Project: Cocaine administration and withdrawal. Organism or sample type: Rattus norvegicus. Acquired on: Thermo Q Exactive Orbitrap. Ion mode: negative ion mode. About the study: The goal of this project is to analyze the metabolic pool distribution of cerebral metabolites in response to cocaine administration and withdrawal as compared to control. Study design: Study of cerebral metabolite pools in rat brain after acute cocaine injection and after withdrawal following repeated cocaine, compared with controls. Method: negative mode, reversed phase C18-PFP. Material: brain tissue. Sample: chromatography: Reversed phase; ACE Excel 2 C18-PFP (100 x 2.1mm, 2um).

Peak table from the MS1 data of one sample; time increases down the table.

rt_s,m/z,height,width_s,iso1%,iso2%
39,516.7,1.8e4,4,-,-
39,952.9,1.8e4,2,-,-
39,733.0,1.8e4,4,-,-
39,355.1,1.8e4,2,-,-
39,205.0,1.8e4,4,-,-
39,523.0,1.7e4,4,-,-
39,648.7,1.7e4,4,-,-
39,560.0,1.6e4,4,-,-
39,759.5,1.6e4,3,-,-
39,724.9,1.6e4,4,-,-
39,833.7,1.6e4,2,-,-
39,295.0,1.6e4,6,-,-
39,523.8,1.6e4,3,-,-
39,801.9,1.6e4,5,-,-
39,591.8,1.6e4,6,-,-
39,528.0,1.6e4,4,-,-
39,840.7,1.6e4,5,-,-
39,385.9,1.5e4,5,-,-
39,639.8,1.5e4,4,-,-
39,846.2,1.5e4,4,-,-
39,626.0,1.4e4,2,-,-
39,428.0,1.4e4,6,-,-
39,566.9,1.4e4,3,-,-
39,531.9,1.4e4,4,-,-
39,581.2,1.4e4,6,-,-
39,533.0,1.3e4,4,-,-
40,731.3,3.8e4,3,-,-
40,466.9,3.6e4,3,-,-
40,292.1,3.4e4,4,-,-
40,889.8,3.4e4,4,53,-
40,862.8,3.3e4,2,52,-
40,545.7,3.1e4,3,52,-
40,519.8,3.0e4,3,-,-
40,272.0,2.9e4,3,-,-
40,766.7,2.8e4,4,-,-
40,792.7,2.8e4,4,-,-
40,837.2,2.7e4,4,79,-
40,414.9,2.6e4,4,-,-
40,752.7,2.6e4,2,-,-
40,572.8,2.6e4,3,58,-
40,960.8,2.5e4,4,-,-
40,789.7,2.5e4,3,-,-
40,991.3,2.5e4,2,-,-
40,564.0,2.3e4,3,-,-
40,668.7,2.3e4,2,-,-
40,529.8,2.3e4,2,-,-
40,669.7,2.2e4,2,-,-
40,526.4,2.2e4,3,-,-
40,885.8,2.2e4,2,-,-
40,470.9,2.2e4,6,-,-
40,685.9,2.1e4,2,-,-
40,763.9,2.1e4,4,-,-
40,698.9,2.0e4,4,-,-
40,725.7,2.0e4,2,65,-
40,417.9,2.0e4,3,-,-
40,582.9,2.0e4,4,-,-
40,671.7,2.0e4,4,-,-
40,349.2,2.0e4,5,-,-
40,692.9,2.0e4,3,-,-
40,531.1,1.9e4,2,-,-
40,590.9,1.9e4,4,-,-
40,748.1,1.9e4,2,-,-
40,555.0,1.9e4,4,-,-
40,642.8,1.9e4,2,-,-
40,623.9,1.8e4,4,-,-
40,579.9,1.8e4,4,-,-
40,646.9,1.8e4,5,-,-
40,422.0,1.7e4,5,-,-
40,417.0,1.7e4,5,-,-
40,769.0,1.7e4,2,-,-
40,581.7,1.7e4,6,-,-
40,787.0,1.7e4,3,70,-
40,449.8,1.7e4,4,-,-
40,848.9,1.6e4,4,-,-
40,507.0,1.6e4,3,-,-
40,868.7,1.6e4,3,-,-
40,976.9,1.5e4,4,-,-
40,743.9,1.5e4,4,-,-
40,637.8,1.5e4,2,-,-
40,650.0,1.5e4,4,-,-
40,823.8,1.4e4,4,-,-
40,586.9,1.4e4,3,-,-
40,663.6,1.4e4,4,-,-
40,932.0,1.4e4,2,-,-
40,828.0,1.3e4,4,-,-
40,796.4,1.2e4,4,-,-
40,578.0,1.1e4,4,-,-
40,431.9,3.8e4,2,-,-
40,917.8,3.4e4,3,-,-
40,784.8,3.4e4,3,57,-
40,416.0,3.2e4,2,-,-
40,438.0,3.2e4,3,-,-
40,811.9,3.1e4,2,-,-
40,450.9,3.1e4,3,-,-
40,932.8,3.1e4,3,-,-
40,310.1,2.9e4,4,-,-
40,949.1,2.9e4,4,-,-
40,303.0,2.9e4,3,-,-
40,877.2,2.9e4,3,-,-
40,487.1,2.8e4,3,-,-
40,813.2,2.8e4,2,-,-
40,276.1,2.7e4,2,-,-
40,828.8,2.6e4,3,-,-
40,783.8,2.6e4,3,-,-
40,439.0,2.5e4,4,-,-
40,640.8,2.5e4,3,-,-
40,931.6,2.4e4,4,-,-
40,715.1,2.4e4,2,-,-
40,619.0,2.3e4,4,-,-
40,202.1,2.3e4,4,-,-
40,632.7,2.2e4,2,-,-
40,290.0,2.2e4,3,-,-
40,920.1,2.2e4,3,-,-
40,810.7,2.2e4,5,-,-
40,808.1,2.2e4,4,-,-
40,733.9,2.2e4,4,-,-
40,422.8,2.2e4,3,-,-
40,542.9,2.2e4,3,-,-
40,592.6,2.1e4,4,-,-
40,995.9,2.1e4,3,97,-
40,425.9,2.0e4,3,-,-
40,730.2,2.0e4,4,-,-
40,909.4,2.0e4,3,-,-
40,484.9,2.0e4,4,-,-
40,641.8,1.9e4,4,-,-
40,716.8,1.9e4,3,-,-
40,982.8,1.9e4,4,-,-
40,706.7,1.9e4,3,-,-
40,934.6,1.9e4,2,-,-
40,906.5,1.9e4,3,-,-
40,467.9,1.8e4,4,-,-
40,480.0,1.8e4,4,-,-
40,536.8,1.8e4,4,-,-
40,434.0,1.8e4,4,-,-
40,645.9,1.8e4,4,-,-
40,895.8,1.8e4,7,-,-
40,458.9,1.7e4,4,-,-
40,585.9,1.7e4,5,-,-
40,778.2,1.7e4,4,-,-
40,672.9,1.7e4,3,-,-
40,901.8,1.7e4,4,-,-
40,482.8,1.6e4,3,-,-
40,355.9,1.6e4,3,-,-
40,390.0,1.5e4,4,-,-
40,478.9,1.5e4,4,-,-
40,461.8,1.5e4,4,-,-
40,537.7,1.4e4,3,-,-
40,601.6,1.4e4,2,-,-
40,836.0,1.4e4,5,-,-
40,569.1,1.3e4,3,-,-
41,442.9,3.7e4,3,-,-
41,171.0,3.2e4,2,-,-
41,604.2,3.2e4,6,-,-
41,704.9,2.5e4,5,-,-
41,411.0,2.3e4,4,-,-
41,699.8,2.3e4,2,-,-
41,850.5,2.2e4,4,-,-
41,456.8,2.2e4,4,-,-
41,878.7,2.1e4,3,-,-
41,409.0,2.1e4,4,-,-
41,572.0,2.0e4,5,-,-
41,474.8,2.0e4,2,-,-
41,549.0,2.0e4,4,-,-
41,743.0,1.8e4,3,-,-
41,860.9,1.8e4,3,-,-
41,811.3,1.8e4,3,-,-
41,511.9,1.8e4,5,-,-
41,958.7,1.7e4,4,-,-
41,526.9,1.7e4,4,-,-
41,487.9,1.7e4,4,-,-
41,689.9,1.6e4,2,-,-
41,965.4,1.6e4,3,-,-
41,517.9,1.5e4,4,-,-
41,468.9,1.5e4,4,-,-
41,855.9,1.4e4,4,-,-
41,412.0,1.4e4,4,-,-
41,853.8,1.0e4,5,-,-
41,285.0,3.2e4,4,-,-
41,410.0,2.9e4,4,-,-
41,219.0,2.8e4,2,-,-
41,217.1,2.5e4,4,-,-
41,203.0,2.4e4,4,-,-
41,144.1,2.3e4,4,-,-
41,945.7,2.2e4,3,-,-
41,633.9,2.1e4,2,-,-
41,380.1,2.1e4,4,-,-
41,444.0,2.1e4,4,-,-
41,153.1,1.9e4,4,-,-
41,912.3,1.7e4,3,-,-
41,147.1,1.7e4,2,-,-
41,255.1,1.5e4,2,-,-
41,547.5,1.4e4,2,-,-
41,549.8,1.4e4,2,-,-
41,566.0,1.3e4,2,-,-
41,460.0,1.2e4,4,-,-
41,590.2,1.2e4,2,-,-
41,123.1,3.9e4,3,-,-
41,350.2,3.2e4,2,-,-
41,125.1,3.1e4,4,-,-
41,321.1,3.0e4,4,-,-
41,116.1,2.9e4,2,-,-
41,278.2,2.8e4,4,-,-
41,157.1,2.3e4,2,-,-
41,223.0,1.9e4,4,-,-
41,216.1,1.8e4,4,-,-
41,924.2,1.4e4,2,-,-
42,130.1,3.6e4,3,-,-
42,340.0,3.4e4,2,-,-
42,369.0,2.9e4,6,-,-
42,228.1,2.7e4,2,-,-
42,339.0,2.4e4,6,-,-
42,363.0,2.3e4,6,-,-
42,600.1,2.1e4,2,-,-
42,274.1,1.8e4,3,-,-
42,362.0,1.5e4,4,-,-
42,249.2,1.4e4,2,-,-
42,220.1,1.3e4,2,-,-
42,258.1,7.7e3,2,-,-
42,484.0,7.2e3,2,-,-
42,390.9,3.3e4,2,-,-
42,121.1,2.5e4,2,-,-
42,379.2,2.3e4,4,-,-
42,103.1,2.3e4,4,-,-
42,338.1,2.2e4,3,-,-
42,189.0,1.2e4,2,-,-
42,194.1,1.2e4,2,-,-
42,170.2,1.2e4,2,-,-
42,973.7,8.4e3,2,-,-
42,199.2,6.3e3,1,-,-
43,888.6,2.9e4,3,-,-
43,302.2,2.2e4,1,-,-
43,715.9,9.3e3,3,-,-
43,695.1,9.0e3,2,-,-
43,559.2,7.8e3,2,-,-
43,619.8,6.0e3,2,-,-
43,708.0,3.9e4,1,-,-
43,708.8,3.2e4,2,42,-
43,503.0,2.8e4,7,-,-
43,882.7,2.4e4,4,-,-
43,552.1,9.0e3,4,-,-
43,866.6,7.8e3,3,-,-
43,676.0,3.6e4,2,-,-
43,844.3,3.6e4,2,-,-
43,688.7,1.9e4,1,-,-
43,922.7,8.5e3,2,-,-
44,856.7,1.4e4,2,-,-
44,556.0,1.3e4,2,-,-
44,308.5,7.5e3,2,-,-
44,96.2,6.7e3,2,-,-
44,772.8,2.9e4,3,-,-
44,779.8,2.8e4,2,80,-
44,941.0,2.5e4,2,38,-
44,947.7,2.0e4,1,-,-
44,659.1,1.3e4,2,16,-
44,709.4,1.2e4,4,-,-
44,611.4,1.1e4,4,-,-
44,874.8,1.1e4,2,-,-
44,870.9,1.1e4,3,63,29
44,968.1,8.9e3,2,38,-
44,371.1,8.3e3,2,-,-
44,728.0,6.0e3,2,-,-
45,883.0,2.8e4,2,27,-
45,618.0,1.8e4,3,32,-
45,876.7,1.6e4,2,-,-
45,523.0,1.2e4,2,-,-
45,979.9,1.1e4,2,-,-
45,871.1,9.5e3,2,70,-
45,696.0,9.2e3,3,-,-
45,99.1,8.6e3,2,-,-
45,412.1,7.2e3,2,-,-
45,811.4,5.7e3,3,-,-
45,598.9,3.6e4,2,-,-
45,889.0,3.4e4,2,40,-
45,444.0,2.3e4,2,-,-
45,697.1,2.1e4,2,32,-
45,960.0,1.9e4,2,-,-
45,609.0,1.4e4,2,-,-
45,353.2,1.2e4,3,-,-
45,664.8,1.2e4,2,-,-
45,702.1,1.2e4,2,39,-
45,992.2,1.2e4,2,-,-
45,97.0,1.1e4,8,13,-
45,423.2,8.7e3,3,-,-
45,644.8,7.5e3,2,-,-
45,206.0,7.5e3,2,-,-
45,818.2,6.4e3,3,-,-
45,326.2,6.1e3,2,-,-
45,354.2,3.4e4,3,-,-
45,355.2,2.3e4,3,30,-
45,456.1,1.6e4,3,-,-
45,785.4,1.4e4,3,-,-
45,129.1,1.2e4,3,-,-
45,562.0,1.2e4,3,49,-
45,291.1,9.8e3,3,-,-
45,220.0,9.7e3,3,-,-
45,426.1,8.0e3,3,-,-
46,845.0,2.7e4,3,47,18
46,207.9,2.6e4,3,17,-
46,538.2,1.2e4,4,-,-
46,605.5,9.9e3,3,-,-
46,163.2,6.5e3,3,-,-
46,158.0,3.3e4,2,-,-
46,347.1,3.0e4,2,20,15
46,362.1,2.4e4,2,29,-
46,485.0,1.8e4,2,31,-
46,188.2,9.5e3,4,-,-
46,159.1,9.5e3,3,-,-
46,145.1,7.2e3,5,-,-
46,380.1,5.7e3,3,-,-
47,606.0,3.0e4,3,30,-
47,233.2,1.9e4,3,-,-
47,367.2,1.3e4,4,-,-
47,567.0,6.1e3,2,-,-
47,658.1,3.2e4,6,-,-
47,365.1,2.3e4,4,-,-
47,863.4,8.9e3,3,80,20
48,144.1,2.6e4,2,-,-
48,648.1,1.6e4,2,54,-
48,278.2,1.7e4,2,23,-
48,532.0,1.4e4,2,20,-
48,529.1,1.3e4,2,-,-
48,274.1,1.2e4,2,-,-
48,259.2,1.2e4,2,25,-
48,527.2,1.2e4,2,-,-
48,478.9,1.1e4,2,39,-
48,610.2,1.1e4,2,-,-
48,448.2,1.0e4,2,38,-
48,242.2,9.5e3,2,-,-
48,767.2,9.5e3,3,42,-
48,470.2,6.4e3,2,-,-
48,868.0,5.7e3,3,73,-
48,756.8,3.1e4,2,24,10
48,251.2,1.9e4,2,-,-
48,160.1,1.7e4,2,-,-
48,351.2,1.7e4,2,-,-
48,372.1,1.5e4,3,28,-
48,528.1,1.4e4,2,-,-
48,706.0,1.4e4,2,35,-
48,531.4,1.3e4,2,-,-
48,196.1,1.2e4,2,-,-
48,414.0,1.2e4,2,-,-
48,305.2,1.1e4,2,-,-
48,469.2,1.1e4,3,-,-
48,267.0,1.1e4,2,-,-
48,366.1,1.0e4,3,-,-
48,495.5,1.0e4,4,-,-
48,313.2,8.8e3,2,-,-
48,569.7,8.1e3,2,-,-
48,296.1,7.6e3,3,25,-
48,378.2,7.0e3,4,-,-
48,464.2,6.6e3,2,-,-
48,275.2,6.2e3,2,-,-
48,240.2,5.9e3,3,-,-
49,239.2,1.4e4,2,-,-
49,443.1,1.2e4,4,-,-
49,441.0,1.1e4,2,37,-
49,217.1,1.0e4,2,-,-
49,216.2,9.7e3,4,-,-
49,435.0,7.5e3,2,32,-
49,471.1,6.2e3,2,-,-
49,493.1,6.2e3,2,-,-
50,601.2,2.4e4,5,20,-
50,335.2,2.2e4,3,14,-
50,771.1,1.7e4,3,27,-
50,839.2,9.7e3,3,31,-
50,548.3,8.4e3,5,-,-
50,383.2,2.2e4,4,18,23
50,425.1,1.9e4,6,-,-
50,424.4,9.6e3,3,-,-
51,256.2,1.9e4,3,21,-
51,201.1,1.0e4,3,-,-
51,705.2,6.8e3,3,-,-
51,181.1,7.4e3,5,-,-
52,892.9,3.5e4,2,40,17
52,701.1,1.3e4,2,28,-
52,700.2,1.0e4,2,-,-
52,620.0,9.8e3,2,-,-
52,334.2,7.7e3,3,-,-
52,197.1,3.9e4,2,9,-
52,196.1,2.8e4,2,-,-
52,292.2,9.8e3,3,25,29
52,321.1,8.7e3,2,24,-
53,236.1,1.8e4,3,-,-
53,266.1,1.3e4,2,-,-
53,194.1,8.6e3,6,-,-
53,682.8,7.0e3,3,28,-
53,215.1,8.8e3,3,-,-
54,359.1,2.5e4,2,15,6
54,402.0,7.0e3,2,-,-
54,206.0,6.9e3,3,-,-
54,276.1,9.4e3,2,-,-
54,647.1,7.7e3,2,-,-
55,455.9,1.6e4,2,28,-
55,249.1,6.5e3,2,-,-
55,246.2,6.3e3,2,-,-
55,245.1,5.9e3,3,-,-
55,235.0,3.9e4,2,-,-
55,387.0,2.9e4,1,18,-
55,262.1,9.4e3,2,-,-
55,178.1,6.3e3,5,-,-
